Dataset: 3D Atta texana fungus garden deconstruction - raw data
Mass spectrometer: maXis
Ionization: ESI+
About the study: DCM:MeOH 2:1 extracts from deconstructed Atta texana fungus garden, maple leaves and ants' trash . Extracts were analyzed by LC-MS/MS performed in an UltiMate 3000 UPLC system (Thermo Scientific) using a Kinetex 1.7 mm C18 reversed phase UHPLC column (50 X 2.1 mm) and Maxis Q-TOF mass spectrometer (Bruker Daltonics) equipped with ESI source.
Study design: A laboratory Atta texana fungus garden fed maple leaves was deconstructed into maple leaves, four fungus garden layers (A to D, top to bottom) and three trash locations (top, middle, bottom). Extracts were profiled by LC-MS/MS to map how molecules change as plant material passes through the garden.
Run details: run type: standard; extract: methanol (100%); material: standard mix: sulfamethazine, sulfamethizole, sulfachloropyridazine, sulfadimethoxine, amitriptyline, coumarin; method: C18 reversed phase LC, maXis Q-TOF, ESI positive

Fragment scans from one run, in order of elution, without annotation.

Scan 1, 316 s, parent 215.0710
high [50-100%] | 129.0690, 131.9713, 133.9272, 146.0229, 161.0911, 198.1460, 212.1109
mid [10-50%] | 112.0745, 131.9323, 143.0739, 151.0753, 158.0480, 169.0283, 172.9508, 184.1143, 187.1262, 191.0220, 207.0581, 213.1118

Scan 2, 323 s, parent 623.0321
high [50-100%] | 540.0059, 623.0323
mid [10-50%] | 331.9536, 393.9706, 413.9763, 415.9733, 455.9870, 475.9946, 477.9886, 541.0096, 558.0167
low [0-10%] | 125.9915, 269.9396, 287.9471, 289.9420, 290.9282, 291.9374, 311.9462, 329.9590, 333.9488, 351.9598, 352.9434, 353.9573, 373.9663, 395.9677, 457.9810, 478.9924, 559.0233

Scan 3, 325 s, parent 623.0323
high [50-100%] | 540.0061, 623.0318
mid [10-50%] | 331.9531, 393.9711, 413.9771, 415.9728, 455.9857, 475.9939, 477.9895, 541.0065, 558.0169
low [0-10%] | 269.9398, 287.9489, 289.9445, 290.9299, 291.9380, 311.9462, 333.9490, 349.9641, 351.9601, 352.9433, 353.9555, 373.9663, 391.9758, 395.9637, 457.9834, 478.9846, 559.0179

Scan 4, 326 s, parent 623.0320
high [50-100%] | 540.0060, 623.0316
mid [10-50%] | 331.9542, 393.9704, 413.9772, 415.9722, 455.9880, 475.9919, 477.9886, 541.0101, 558.0182
low [0-10%] | 245.9358, 274.9322, 287.9469, 289.9443, 290.9268, 291.9403, 311.9498, 329.9587, 351.9608, 353.9555, 373.9606, 395.9681, 414.9607, 457.9799, 478.9875, 494.0037, 559.0191

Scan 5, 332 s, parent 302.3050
high [50-100%] | 302.3076
mid [10-50%] | 106.0873, 284.2944
low [0-10%] | 102.0911, 148.0838, 210.0336, 227.0918, 267.1230, 268.1020, 277.0967, 279.0401, 285.2967

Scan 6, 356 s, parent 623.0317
high [50-100%] | 540.0064, 623.0323
mid [10-50%] | 331.9548, 351.9607, 393.9707, 413.9784, 415.9721, 455.9872, 475.9929, 477.9908, 541.0111, 558.0183
low [0-10%] | 269.9386, 287.9476, 289.9439, 290.9266, 291.9384, 311.9467, 329.9571, 333.9501, 349.9633, 353.9541, 373.9632, 395.9692, 457.9827, 478.9865, 559.0233

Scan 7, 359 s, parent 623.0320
high [50-100%] | 540.0065, 623.0319
mid [10-50%] | 331.9546, 393.9716, 413.9775, 415.9732, 455.9879, 475.9941, 477.9896, 541.0098, 558.0172
low [0-10%] | 125.9913, 247.9332, 269.9374, 274.9323, 287.9477, 289.9421, 290.9285, 329.9594, 351.9595, 353.9568, 354.9386, 373.9657, 395.9653, 416.9594, 457.9870, 478.9871, 559.0208

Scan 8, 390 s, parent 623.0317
high [50-100%] | 540.0063, 623.0331
mid [10-50%] | 331.9546, 351.9604, 393.9709, 413.9759, 415.9710, 455.9875, 475.9948, 477.9902, 541.0115, 558.0157
low [0-10%] | 204.9749, 269.9387, 287.9501, 289.9449, 290.9274, 309.9511, 311.9467, 329.9590, 333.9515, 349.9645, 353.9548, 373.9610, 395.9666, 457.9851, 478.9875, 559.0223

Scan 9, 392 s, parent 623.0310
high [50-100%] | 540.0056, 623.0312
mid [10-50%] | 331.9534, 351.9615, 393.9709, 413.9782, 415.9715, 455.9871, 475.9925, 477.9880, 541.0060, 558.0178
low [0-10%] | 125.9897, 269.9363, 274.9312, 287.9497, 289.9447, 290.9265, 291.9405, 329.9608, 349.9650, 353.9565, 373.9647, 391.9742, 395.9697, 457.9844, 478.9810, 559.0176

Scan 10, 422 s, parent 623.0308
high [50-100%] | 540.0063, 623.0308
mid [10-50%] | 331.9545, 351.9600, 393.9694, 413.9755, 415.9721, 455.9882, 475.9938, 477.9886, 541.0087, 558.0146
low [0-10%] | 269.9373, 274.9334, 287.9466, 289.9420, 290.9256, 291.9377, 311.9475, 329.9590, 352.9414, 353.9545, 395.9655, 416.9604, 457.9834, 476.9930, 478.9927, 559.0202

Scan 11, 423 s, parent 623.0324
high [50-100%] | 540.0054, 623.0309
mid [10-50%] | 331.9536, 393.9700, 413.9755, 415.9720, 455.9878, 475.9932, 477.9891, 541.0080, 558.0167
low [0-10%] | 125.9914, 269.9372, 287.9482, 289.9441, 290.9306, 291.9391, 311.9496, 329.9576, 333.9511, 351.9603, 353.9589, 373.9668, 395.9649, 457.9843, 478.9902, 559.0189

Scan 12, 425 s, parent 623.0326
high [50-100%] | 540.0060, 623.0321
mid [10-50%] | 331.9550, 351.9570, 393.9704, 413.9775, 415.9716, 455.9875, 475.9932, 477.9901, 541.0096, 558.0175
low [0-10%] | 125.9933, 247.9305, 267.9414, 269.9371, 287.9483, 289.9454, 290.9314, 311.9464, 329.9557, 333.9486, 373.9666, 391.9767, 395.9675, 457.9830, 478.9842, 559.0244

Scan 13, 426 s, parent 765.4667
high [50-100%] | 195.0015
mid [10-50%] | 198.9744, 299.1927, 575.5068, 576.5035, 765.4694
low [0-10%] | 97.1056, 100.0802, 111.0764, 162.0500, 164.0080, 167.0548, 184.0743, 192.0377, 206.1182, 216.9867, 239.2404, 261.1588, 301.2080, 313.2670, 333.1414, 509.2180, 575.4478, 577.5156, 579.5480, 597.4989, 615.5040, 723.5067

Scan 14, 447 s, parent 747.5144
high [50-100%] | 195.0029
mid [10-50%] | 265.2525, 575.5043, 576.5068
low [0-10%] | 95.0847, 109.1023, 121.1035, 123.1153, 135.1149, 153.1303, 184.0704, 196.0098, 239.2386, 240.2375, 247.2439, 263.2358, 313.2708, 339.2916, 489.2580, 550.4947, 551.5036, 552.5111, 573.4885, 577.5126, 578.5212, 603.5215, 744.5007, 745.5088

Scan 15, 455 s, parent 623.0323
high [50-100%] | 540.0054, 623.0316
mid [10-50%] | 331.9547, 393.9698, 413.9769, 415.9732, 455.9871, 475.9915, 477.9882, 541.0057, 558.0167
low [0-10%] | 125.9900, 204.9739, 247.9336, 287.9473, 289.9421, 291.9416, 309.9513, 311.9486, 329.9582, 333.9494, 351.9602, 353.9556, 373.9618, 391.9727, 457.9846, 478.9834, 559.0181

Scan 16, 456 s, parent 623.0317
high [50-100%] | 540.0060, 623.0309
mid [10-50%] | 331.9543, 351.9611, 393.9702, 413.9799, 415.9730, 455.9870, 475.9943, 477.9888, 541.0091, 558.0176
low [0-10%] | 125.9922, 204.9745, 206.9705, 269.9365, 289.9427, 290.9262, 291.9386, 311.9471, 329.9608, 353.9540, 354.9409, 373.9630, 395.9665, 416.9593, 457.9843, 478.9861

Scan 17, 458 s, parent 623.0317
high [50-100%] | 540.0061, 623.0319
mid [10-50%] | 331.9538, 351.9595, 393.9696, 413.9775, 415.9695, 455.9880, 475.9932, 477.9914, 541.0075, 558.0148
low [0-10%] | 125.9909, 245.9371, 269.9402, 287.9506, 289.9453, 291.9422, 329.9566, 333.9485, 352.9436, 353.9543, 371.9718, 373.9631, 395.9684, 411.9805, 457.9874, 478.9854

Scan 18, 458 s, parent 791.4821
high [50-100%] | 184.0741, 198.9748
mid [10-50%] | 195.0073, 791.4910
low [0-10%] | 109.1064, 140.0694, 143.0853, 176.9931, 185.0749, 186.0759, 216.1335, 216.9892, 237.0812, 299.1970, 329.0808, 339.2903, 381.2520, 437.2148, 463.2369, 489.2567, 511.2778, 575.5051, 577.5146, 578.5230, 603.5411, 617.5401, 788.5018, 789.4765

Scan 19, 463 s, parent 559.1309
high [50-100%] | 559.1292
mid [10-50%] | 223.0640, 224.0663, 225.0573, 227.0438, 285.0239, 300.0637, 301.0590, 357.0681, 358.0700
low [0-10%] | 149.0963, 167.0576, 168.0514, 177.1216, 195.1349, 207.0323, 226.0399, 228.0458, 266.9922, 268.9764, 283.0546, 286.0161, 287.0051, 299.0605, 302.0596, 359.0591, 485.1469, 541.2015

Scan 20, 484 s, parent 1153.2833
high [50-100%] | 355.0708, 1151.2775, 1153.2781
mid [10-50%] | 167.0533, 299.0604, 300.0663, 301.0606, 356.0693, 357.0673, 358.0661, 359.0250, 359.0654, 360.0319, 361.0317, 371.0988, 372.1049, 373.0981, 374.0968, 375.0804, 377.1027, 417.0351, 429.0882, 430.0881, 431.0916, 432.0872, 445.1250, 446.1145, 503.1128

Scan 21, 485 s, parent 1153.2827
high [50-100%] | 355.0696, 357.0690, 371.0999, 1151.2758, 1153.2749
mid [10-50%] | 223.0614, 239.0941, 287.0137, 297.0890, 299.0658, 300.0629, 301.0666, 356.0706, 358.0660, 359.0316, 360.0304, 361.0319, 362.0324, 372.1013, 373.0988, 374.1004, 375.0903, 417.0282, 429.0865, 430.0894, 431.0902, 432.0786, 447.1204

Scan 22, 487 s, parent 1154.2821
high [50-100%] | 1151.2811, 1152.2788, 1154.2753
mid [10-50%] | 225.0560, 239.0893, 285.0179, 299.0589, 301.0630, 355.0673, 356.0666, 357.0710, 358.0681, 361.0297, 371.0993, 372.1064, 373.0974, 429.0927, 430.0817, 431.0894, 448.1324, 449.1263
low [0-10%] | 184.0736, 184.1186, 281.0575, 359.0292, 359.0741, 445.1274, 861.4858

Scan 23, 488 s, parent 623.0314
high [50-100%] | 540.0064, 623.0326
mid [10-50%] | 331.9545, 351.9609, 393.9721, 413.9763, 415.9742, 455.9878, 475.9942, 477.9909, 541.0079, 558.0172
low [0-10%] | 125.9925, 245.9363, 287.9478, 289.9437, 290.9280, 311.9478, 329.9543, 333.9506, 353.9559, 373.9655, 391.9733, 395.9674, 411.9855, 457.9853, 478.9875, 559.0189

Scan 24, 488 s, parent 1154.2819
high [50-100%] | 1151.2805, 1152.2833, 1154.2766
mid [10-50%] | 223.0643, 225.0663, 300.0669, 301.0566, 355.0671, 356.0726, 357.0724, 359.0305, 361.0242, 371.1040, 372.1035, 373.1021, 374.0906, 429.0970, 430.0850, 431.0910, 446.1255
low [0-10%] | 221.0789, 270.9802, 299.0598, 359.0685, 363.0186, 432.0841, 433.0811, 447.1220

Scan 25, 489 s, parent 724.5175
high [50-100%] | 551.5018
mid [10-50%] | 239.2364, 313.2742, 549.4855, 550.4839, 552.5068
low [0-10%] | 95.0510, 95.0864, 98.1070, 103.0710, 109.1021, 111.0443, 111.1174, 113.1365, 123.1186, 125.1329, 138.1378, 139.1456, 155.0084, 165.1599, 176.9878, 184.0771, 221.2259, 257.2462, 553.5030, 603.5354, 604.5319, 624.5053

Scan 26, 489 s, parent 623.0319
high [50-100%] | 540.0057, 623.0324
mid [10-50%] | 331.9549, 393.9714, 413.9756, 415.9718, 455.9875, 475.9928, 477.9887, 541.0095, 558.0190
low [0-10%] | 269.9373, 289.9436, 290.9286, 291.9377, 329.9574, 333.9485, 349.9644, 351.9609, 353.9576, 373.9647, 391.9804, 395.9659, 414.9786, 457.9809, 476.9907, 478.9908, 559.0184

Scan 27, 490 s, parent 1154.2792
high [50-100%] | 1152.2828
mid [10-50%] | 287.0074, 299.0580, 300.0607, 301.0612, 355.0681, 356.0732, 357.0679, 358.0697, 371.1048, 373.1010, 429.0898, 431.0848, 432.0773, 1151.2943, 1154.2812
low [0-10%] | 281.0602, 339.1124, 359.0277, 359.0739, 360.0279, 361.0242, 362.0281, 372.1019, 430.1024, 433.0889, 445.1073, 447.1145

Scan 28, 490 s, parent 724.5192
high [50-100%] | 551.5015, 552.5052
mid [10-50%] | 95.0863, 239.2372, 313.2706, 549.4854, 550.4943, 553.5042
low [0-10%] | 97.1013, 109.1028, 111.1152, 113.1323, 123.1154, 137.1350, 139.1510, 185.0757, 215.1249, 221.2255, 268.8760, 314.2725, 552.9659, 554.5198, 578.5162, 579.5388, 597.4788, 603.5373, 625.5201, 627.4603

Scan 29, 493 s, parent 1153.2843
high [50-100%] | 299.0627, 355.0707, 356.0719, 357.0659, 373.0950, 1151.2806, 1153.2753
mid [10-50%] | 167.0577, 223.0611, 224.0671, 239.0954, 285.0110, 297.0870, 300.0615, 301.0532, 358.0632, 359.0299, 360.0261, 361.0334, 371.0998, 372.1042, 374.0974, 429.0870, 430.0901, 431.0912, 445.1174, 447.1190, 503.1144

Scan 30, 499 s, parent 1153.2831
high [50-100%] | 299.0635, 355.0728, 356.0710, 357.0688, 371.0986, 372.1046, 373.1013, 1151.2812, 1153.2793
mid [10-50%] | 223.0633, 227.0410, 285.0059, 301.0675, 358.0686, 359.0314, 360.0275, 361.0344, 374.0936, 375.0790, 417.0327, 429.0854, 430.0853, 431.0885, 432.0846, 445.1107, 446.1125, 447.1200, 448.1227

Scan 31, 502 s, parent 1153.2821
high [50-100%] | 356.0744, 357.0693, 1151.2688, 1153.2789
mid [10-50%] | 167.0576, 225.0441, 239.0950, 297.0851, 299.0613, 300.0617, 301.0570, 355.0704, 358.0682, 359.0286, 359.0640, 360.0314, 361.0285, 362.0310, 371.1039, 372.1007, 373.0995, 374.1003, 429.0911, 430.0832, 431.0845, 432.0883, 445.1174, 447.1116

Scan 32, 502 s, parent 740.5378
high [50-100%] | 195.0033, 551.5030
mid [10-50%] | 239.2335, 549.4839, 552.5080, 571.4619
low [0-10%] | 95.0540, 123.1194, 138.1325, 155.0126, 164.0099, 165.1615, 167.0568, 176.9916, 184.0733, 225.0391, 236.1460, 265.2513, 299.0657, 335.2667, 474.3776, 490.2653, 550.4948, 577.5157, 578.5374, 603.5408, 737.6132, 738.5035

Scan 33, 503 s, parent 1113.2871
high [50-100%] | 239.0959, 299.0651, 355.0703
mid [10-50%] | 167.0553, 225.0429, 240.0957, 281.0503, 285.0113, 295.1007, 300.0610, 341.0242, 356.0710, 357.0707, 359.0320, 360.0342, 361.0289, 373.0759, 415.0308, 416.0438, 429.0887, 430.0862, 431.0850, 503.1099
low [0-10%] | 147.0646, 227.0408, 268.9736, 301.0606, 369.1308

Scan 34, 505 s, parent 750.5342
high [50-100%] | 577.5167
mid [10-50%] | 184.0732, 195.0021, 247.2445, 265.2517, 266.2563, 575.5052, 576.5027, 578.5214
low [0-10%] | 98.9826, 99.0819, 109.1035, 121.1011, 123.1176, 125.1352, 135.1176, 137.1342, 139.1106, 173.0228, 177.1684, 185.0789, 197.0095, 239.2410, 313.2714, 314.2732, 339.2874, 579.5182, 746.4846

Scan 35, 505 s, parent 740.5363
high [50-100%] | 195.0034
mid [10-50%] | 239.2377, 549.4884, 551.5071, 552.5071
low [0-10%] | 105.0734, 123.1176, 133.1004, 137.1291, 164.0075, 184.0781, 225.0461, 236.1467, 239.0880, 299.0634, 300.0655, 313.2670, 344.9844, 416.0402, 474.3870, 498.3719, 550.4846, 553.5013, 553.5462, 571.4653, 596.4617, 599.4990, 603.5414

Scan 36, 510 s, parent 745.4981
high [50-100%] | 195.0030
mid [10-50%] | 184.0740, 575.5022
low [0-10%] | 95.0868, 176.9923, 239.2365, 265.2531, 313.2758, 489.2612, 551.5046, 552.5117, 571.4738, 576.5082, 577.5153, 603.5313, 745.4978

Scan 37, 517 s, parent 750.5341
high [50-100%] | 577.5190
mid [10-50%] | 184.0740, 195.0030, 196.0083, 239.2365, 265.2501, 575.5049, 576.5124, 578.5228
low [0-10%] | 95.0870, 109.1020, 121.0985, 135.1162, 166.1627, 170.0842, 185.0747, 197.0135, 243.1754, 247.0574, 247.2483, 248.2464, 311.2618, 313.2811, 339.2878, 340.2911, 505.3635, 553.5059, 579.5269

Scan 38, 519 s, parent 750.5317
high [50-100%] | 577.5192
mid [10-50%] | 184.0732, 195.0033, 239.2356, 265.2520, 339.2901, 575.5032, 576.5155, 578.5211
low [0-10%] | 95.0851, 96.0929, 97.1037, 109.1017, 111.1150, 121.0958, 135.1171, 137.1356, 153.1290, 155.0091, 185.0768, 196.0066, 197.0091, 247.2484, 248.2461, 313.2802, 314.2758, 340.2964, 579.5311

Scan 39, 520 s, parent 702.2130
high [50-100%] | 223.0646, 299.0629, 355.0691, 359.0285
mid [10-50%] | 167.0558, 224.0664, 225.0439, 281.0528, 285.0071, 297.0822, 300.0619, 356.0693, 357.0657, 360.0282, 361.0249, 371.1021, 373.0883, 429.0851, 603.5292
low [0-10%] | 168.0523, 287.0067, 301.0616, 303.0207, 341.0208, 430.0926, 575.5049, 601.5190, 604.5419

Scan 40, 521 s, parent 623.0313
high [50-100%] | 540.0050, 623.0323
mid [10-50%] | 331.9535, 393.9707, 413.9764, 415.9739, 455.9880, 475.9944, 477.9891, 541.0076, 558.0172
low [0-10%] | 204.9731, 267.9420, 269.9351, 274.9323, 289.9424, 290.9259, 291.9378, 311.9451, 333.9492, 351.9585, 353.9565, 373.9683, 391.9767, 395.9673, 457.9859, 478.9897, 494.0025

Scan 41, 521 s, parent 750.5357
high [50-100%] | 577.5170
mid [10-50%] | 184.0738, 195.0025, 239.2378, 247.2440, 265.2531, 313.2721, 575.5034, 576.4948, 578.5195
low [0-10%] | 95.0860, 97.1029, 100.1137, 109.1033, 121.1037, 135.1133, 147.1160, 177.1628, 185.0692, 189.0944, 196.0064, 197.0052, 248.2425, 266.2578, 339.2912, 552.5103, 553.5091, 574.4935

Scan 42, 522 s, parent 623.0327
high [50-100%] | 540.0063, 623.0314
mid [10-50%] | 331.9557, 393.9704, 413.9769, 415.9726, 455.9862, 475.9953, 477.9882, 558.0157
low [0-10%] | 247.9345, 269.9372, 287.9495, 289.9436, 290.9280, 291.9346, 292.9242, 329.9576, 333.9497, 349.9650, 351.9608, 353.9560, 373.9643, 391.9755, 395.9654, 457.9849, 541.0106, 559.0233

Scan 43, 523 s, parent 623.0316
high [50-100%] | 540.0052, 623.0319
mid [10-50%] | 331.9519, 393.9713, 413.9759, 415.9728, 455.9873, 475.9949, 477.9912, 541.0079, 558.0181
low [0-10%] | 204.9759, 274.9326, 287.9475, 289.9430, 291.9358, 311.9493, 329.9581, 333.9514, 349.9669, 351.9619, 353.9589, 354.9420, 373.9674, 391.9762, 395.9681, 457.9834, 478.9875

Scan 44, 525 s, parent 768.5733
high [50-100%] | 195.0027
mid [10-50%] | 551.5052, 577.5201
low [0-10%] | 123.1185, 176.9911, 184.0726, 196.0041, 198.9757, 239.2366, 265.2555, 313.2736, 552.5096, 575.5124, 578.5184, 599.5031

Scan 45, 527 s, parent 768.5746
high [50-100%] | 195.0034
mid [10-50%] | 198.9743, 551.5027, 577.5200
low [0-10%] | 109.1039, 184.0732, 239.2393, 265.2503, 313.2711, 552.5034, 578.5215

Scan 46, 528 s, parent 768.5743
high [50-100%] | 195.0031
mid [10-50%] | 551.5041, 577.5182
low [0-10%] | 184.0739, 198.9754, 216.9827, 239.2347, 313.2744, 549.4835, 552.5031, 578.5220

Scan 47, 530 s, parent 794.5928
high [50-100%] | 198.9736, 577.5175, 578.5217
mid [10-50%] | 133.0981, 184.0695, 194.9997, 197.0823, 239.2436, 265.2461, 301.2186, 313.2811, 314.2764, 339.2911, 575.4947, 576.5030, 579.5134
low [0-10%] | 111.1169, 123.0799, 165.1694, 176.1530, 185.0828, 216.9833, 219.1121, 258.9036, 463.2184, 489.2973, 533.1031, 757.3630

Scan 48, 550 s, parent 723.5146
high [50-100%] | 551.5017
mid [10-50%] | 148.9962, 239.2354, 240.2395, 313.2731, 552.5039
low [0-10%] | 95.0890, 109.1018, 120.9701, 121.1027, 123.1183, 165.1724, 221.2276, 237.2116, 397.2742, 442.2232, 549.4913, 550.4905, 553.5028, 577.5236, 578.4936, 578.5312, 601.5139, 604.5524, 625.5081, 626.5237, 719.4645, 721.4828

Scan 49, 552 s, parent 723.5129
high [50-100%] | 551.5012
mid [10-50%] | 95.0875, 239.2363, 313.2734, 552.5078
low [0-10%] | 96.0904, 109.1024, 111.1207, 121.0998, 124.9378, 137.1297, 148.9981, 151.1485, 155.0125, 221.2230, 240.2451, 247.2467, 263.2395, 265.2533, 277.2247, 549.4804, 553.4987, 575.5051, 603.5329, 623.4848, 625.5336, 626.5388, 721.4756

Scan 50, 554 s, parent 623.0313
high [50-100%] | 540.0072, 623.0328
mid [10-50%] | 351.9589, 393.9691, 413.9757, 415.9724, 455.9904, 475.9941, 477.9904, 541.0082, 558.0187
low [0-10%] | 204.9736, 245.9352, 274.9310, 287.9475, 289.9432, 290.9262, 291.9367, 329.9524, 331.9550, 333.9497, 353.9556, 373.9639, 395.9699, 411.9799, 457.9849, 478.9909, 559.0190

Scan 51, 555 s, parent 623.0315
high [50-100%] | 540.0062, 623.0309
mid [10-50%] | 331.9550, 393.9690, 413.9753, 415.9719, 455.9872, 475.9952, 477.9899, 558.0178
low [0-10%] | 125.9920, 245.9370, 247.9305, 265.9442, 287.9475, 289.9416, 290.9309, 291.9391, 329.9574, 333.9521, 349.9647, 351.9604, 353.9527, 395.9666, 457.9868, 478.9876, 541.0054, 559.0201
